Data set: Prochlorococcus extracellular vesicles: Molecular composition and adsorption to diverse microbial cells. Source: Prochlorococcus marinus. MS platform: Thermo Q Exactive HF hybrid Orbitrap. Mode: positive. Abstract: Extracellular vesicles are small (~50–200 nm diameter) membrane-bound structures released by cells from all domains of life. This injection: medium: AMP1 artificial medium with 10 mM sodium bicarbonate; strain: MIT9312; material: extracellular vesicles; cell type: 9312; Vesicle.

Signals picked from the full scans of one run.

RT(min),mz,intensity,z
21.05,216.085,7.1e4,-
21.05,695.803,5.5e4,-
21.05,172.072,5.1e4,-
21.05,226.053,4.4e4,-
21.06,202.109,1.0e5,-
21.06,199.180,6.9e4,-
21.06,219.988,4.6e4,-
21.06,137.090,3.8e4,-
21.08,113.060,6.1e4,-
21.08,194.085,5.1e4,-
21.08,172.108,4.8e4,-
21.08,170.118,4.8e4,-
21.08,159.113,4.6e4,-
21.08,196.108,4.4e4,-
21.08,207.124,4.1e4,-
21.09,123.075,9.3e4,-
21.09,655.780,4.4e4,-
21.09,126.074,3.9e4,-
21.11,111.075,8.5e4,-
21.11,194.093,4.2e4,-
21.13,124.051,8.1e4,-
21.13,90.055,7.4e4,-
21.13,98.080,7.4e4,-
21.13,245.186,3.8e4,-
21.16,171.149,3.6e5,-
21.16,797.711,4.2e4,-
21.17,534.830,4.2e5,-
21.17,97.040,1.3e5,-
21.17,613.804,6.6e4,-
21.17,812.686,5.5e4,-
21.17,775.730,4.4e4,-
21.19,115.059,6.9e4,-
21.19,392.288,3.9e4,-
21.22,521.845,5.0e4,-
21.22,187.126,4.5e4,-
21.22,240.998,4.0e4,-
21.22,279.159,4.0e4,-
21.22,100.059,3.8e4,-
21.24,95.050,3.8e4,-
21.27,500.863,9.2e4,-
